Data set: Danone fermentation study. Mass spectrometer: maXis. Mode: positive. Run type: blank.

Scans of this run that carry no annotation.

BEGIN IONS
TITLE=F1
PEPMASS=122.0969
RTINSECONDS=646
103.9521 5
122.0966 100
END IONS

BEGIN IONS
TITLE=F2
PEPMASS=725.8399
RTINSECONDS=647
87.0449 3
101.0976 4
139.0716 4
158.9650 8
216.9245 3
226.9516 4
675.4420 3
685.4385 44
686.4392 21
687.4390 9
705.8007 4
706.1397 4
722.5187 4
724.0005 5
724.1876 3
724.2545 11
724.3290 6
725.8312 100
END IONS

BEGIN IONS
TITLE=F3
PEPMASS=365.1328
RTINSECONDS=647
90.9765 22
91.9781 1
108.9864 1
158.9632 20
162.9969 1
177.0358 1
226.9525 26
227.8457 1
227.9528 2
243.0930 1
280.9818 1
291.1984 1
295.1121 1
298.9695 1
363.1697 1
363.2204 1
363.2428 1
365.1358 100
END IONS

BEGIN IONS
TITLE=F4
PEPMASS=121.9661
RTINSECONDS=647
103.9544 3
121.9652 100
END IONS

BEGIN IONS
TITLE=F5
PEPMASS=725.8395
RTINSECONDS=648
90.9758 4
186.1264 4
226.9514 7
302.2115 4
362.9313 3
371.2442 4
685.4374 37
686.4410 20
687.4461 3
705.8143 6
706.4795 2
723.1653 3
723.4864 5
723.8400 3
723.9030 4
723.9889 7
724.2499 10
725.8315 100
END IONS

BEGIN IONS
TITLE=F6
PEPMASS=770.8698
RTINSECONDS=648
90.9744 3
158.9642 29
226.9512 100
227.9511 5
294.9391 4
298.9764 3
362.9257 22
430.9114 27
431.9083 5
498.8992 29
499.8959 6
566.8821 9
634.8751 10
733.4900 4
733.9895 5
744.8458 3
768.5145 4
768.8491 4
END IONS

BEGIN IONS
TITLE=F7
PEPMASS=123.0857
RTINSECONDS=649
121.9652 39
122.0960 100
122.9673 6
123.0526 5
123.0924 74
123.1150 4
END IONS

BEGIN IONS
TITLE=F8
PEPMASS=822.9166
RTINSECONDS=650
144.0027 13
158.9612 30
162.9983 13
200.9511 19
226.9510 100
230.9733 13
362.9227 25
379.9241 18
566.8953 14
615.5918 15
786.0393 23
797.8529 24
798.1911 19
805.3711 14
818.8215 13
820.2215 15
820.5535 37
821.0503 22
END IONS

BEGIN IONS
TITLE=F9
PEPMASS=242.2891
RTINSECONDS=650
85.0935 31
90.9762 72
107.9675 100
172.9649 22
173.0147 23
182.1614 27
199.1174 31
200.1040 26
END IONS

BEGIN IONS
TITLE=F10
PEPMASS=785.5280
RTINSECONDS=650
90.9763 18
158.9632 44
226.9518 100
243.9397 19
362.9238 17
364.9447 13
422.7654 12
430.9132 20
447.8943 19
566.8865 19
726.1682 17
763.5200 13
764.5121 15
782.7740 14
782.8702 46
783.1978 18
783.5312 28
785.5242 80
END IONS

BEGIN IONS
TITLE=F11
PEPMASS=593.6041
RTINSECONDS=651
90.9760 7
158.9662 8
184.8921 14
226.9552 30
249.1622 6
250.9984 6
252.8789 7
309.3310 12
310.0554 8
310.3098 100
311.3167 21
327.3380 24
338.3451 13
452.7874 7
456.8333 7
457.8452 7
590.4209 8
593.6050 51
END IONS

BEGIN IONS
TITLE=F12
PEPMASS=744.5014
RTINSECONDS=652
150.1247 15
158.9621 14
200.9485 8
226.9507 51
270.9797 12
362.9318 15
430.9129 18
469.9256 11
472.8997 9
608.8632 9
724.7588 12
725.1396 8
725.4942 32
725.8356 51
726.1753 29
726.4722 8
742.4940 16
744.5043 100
END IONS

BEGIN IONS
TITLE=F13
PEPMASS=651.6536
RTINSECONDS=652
90.9747 4
123.1252 5
158.9680 8
226.9499 28
243.9419 8
293.2127 5
337.1061 100
338.1064 10
379.9337 4
404.9326 5
406.9675 5
447.9159 15
485.2309 4
515.8963 11
648.1829 4
648.4586 13
649.4434 11
651.6450 6
END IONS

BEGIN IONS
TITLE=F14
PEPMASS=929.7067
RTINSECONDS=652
158.9674 24
174.9536 11
216.9207 14
226.9505 33
337.1047 16
352.8965 10
362.9261 18
394.9290 8
409.9600 8
420.8942 9
447.8971 9
615.5818 100
616.5836 57
617.5873 10
878.5977 9
908.1229 10
908.6455 11
925.6206 8
END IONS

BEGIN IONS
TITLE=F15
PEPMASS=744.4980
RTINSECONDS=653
150.1287 10
200.9462 6
226.9536 14
362.9266 5
362.9461 6
430.9205 15
469.9293 6
723.9992 5
725.1716 7
725.4926 30
725.8438 13
726.1714 7
741.7922 5
742.3093 6
742.4997 6
742.5422 5
742.6304 5
744.4976 100
END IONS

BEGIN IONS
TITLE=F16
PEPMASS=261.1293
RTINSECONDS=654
90.9775 5
123.8459 2
133.0646 2
147.0874 3
165.1120 1
169.0745 2
200.7618 1
203.1235 2
261.1288 100
END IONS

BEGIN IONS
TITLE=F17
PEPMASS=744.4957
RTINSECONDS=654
150.1258 11
151.1288 6
200.9510 6
226.9500 18
265.9612 6
362.9264 7
430.9086 7
472.9015 5
646.4718 6
725.4968 10
725.8383 17
726.1514 5
726.1783 6
726.5043 6
734.7510 6
741.4749 12
742.5079 14
744.4983 100
END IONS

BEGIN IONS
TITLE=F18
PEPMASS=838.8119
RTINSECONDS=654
90.9745 4
158.9636 29
163.0003 6
173.0782 4
226.9512 100
227.9511 6
294.9387 6
362.8887 5
362.9276 35
430.9192 17
498.9025 10
566.8901 10
567.8878 4
634.8771 13
702.8622 21
821.5544 4
826.7582 4
835.5594 7
END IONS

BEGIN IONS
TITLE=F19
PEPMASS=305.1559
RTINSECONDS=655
91.0530 4
107.9649 4
116.9892 4
212.2374 14
230.2225 5
236.9928 6
305.1561 100
END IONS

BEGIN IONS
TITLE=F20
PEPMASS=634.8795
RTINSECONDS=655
90.9765 11
158.9645 39
226.9502 100
245.9376 3
283.2639 5
294.9395 7
301.8943 3
362.9227 48
363.9300 6
364.9301 4
430.9077 46
431.9136 5
432.9707 3
498.8897 11
499.9027 3
566.8759 4
631.3989 4
632.7575 3
END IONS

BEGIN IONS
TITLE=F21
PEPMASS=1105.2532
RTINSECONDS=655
153.9013 8
158.9660 11
226.9504 100
234.9098 6
320.9848 7
362.9274 17
420.8800 10
430.9185 42
438.1855 11
474.9449 12
498.8878 10
581.5269 7
634.8636 16
636.8151 6
702.8615 7
838.8342 21
1075.7316 7
1105.2498 80
END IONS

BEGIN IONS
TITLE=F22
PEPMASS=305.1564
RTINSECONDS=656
104.9679 2
121.0289 1
150.9362 2
167.9229 3
190.0092 1
222.9693 1
246.2260 1
303.0967 2
303.1509 4
303.1969 2
305.1566 100
END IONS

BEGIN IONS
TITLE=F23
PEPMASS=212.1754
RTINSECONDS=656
114.1282 2
123.1190 3
130.0863 100
153.1705 6
170.1865 3
END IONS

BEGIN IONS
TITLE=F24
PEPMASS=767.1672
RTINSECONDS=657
90.9777 9
101.0709 36
158.9653 42
200.9564 7
226.9516 100
362.9247 20
430.9123 14
498.8994 33
566.8910 15
634.8727 7
744.1645 20
744.4900 26
744.8311 21
745.1734 8
745.5005 9
763.4976 8
763.8416 10
764.5135 17
END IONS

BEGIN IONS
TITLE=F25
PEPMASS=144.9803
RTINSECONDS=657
121.9661 100
123.9644 5
131.9621 10
144.9822 31
END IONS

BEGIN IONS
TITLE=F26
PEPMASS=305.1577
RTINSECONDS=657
113.0610 3
137.1148 2
206.0225 3
212.2337 5
213.2363 2
220.8243 2
303.0958 3
303.2053 2
305.1565 100
END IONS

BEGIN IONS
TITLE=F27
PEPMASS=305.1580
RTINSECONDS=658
91.0531 5
170.9644 2
212.2359 4
236.9562 2
246.0779 3
303.1313 1
305.1593 100
END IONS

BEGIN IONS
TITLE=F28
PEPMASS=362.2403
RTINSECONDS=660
90.9772 26
158.9630 25
226.9508 56
360.2366 2
360.3612 2
362.2410 100
END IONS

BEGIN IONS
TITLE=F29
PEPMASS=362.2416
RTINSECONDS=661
90.9766 18
132.0811 1
140.9058 1
149.1300 1
158.9642 16
176.9797 1
225.9793 1
226.9492 35
268.2933 1
294.9880 1
322.9624 1
332.7274 1
362.2401 100
END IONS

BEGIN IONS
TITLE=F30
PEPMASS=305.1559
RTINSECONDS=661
91.0549 4
92.0595 2
168.0060 1
182.8388 2
212.2314 1
213.2191 1
217.1109 2
261.1312 1
285.0833 2
303.1790 2
303.2474 2
305.1555 100
END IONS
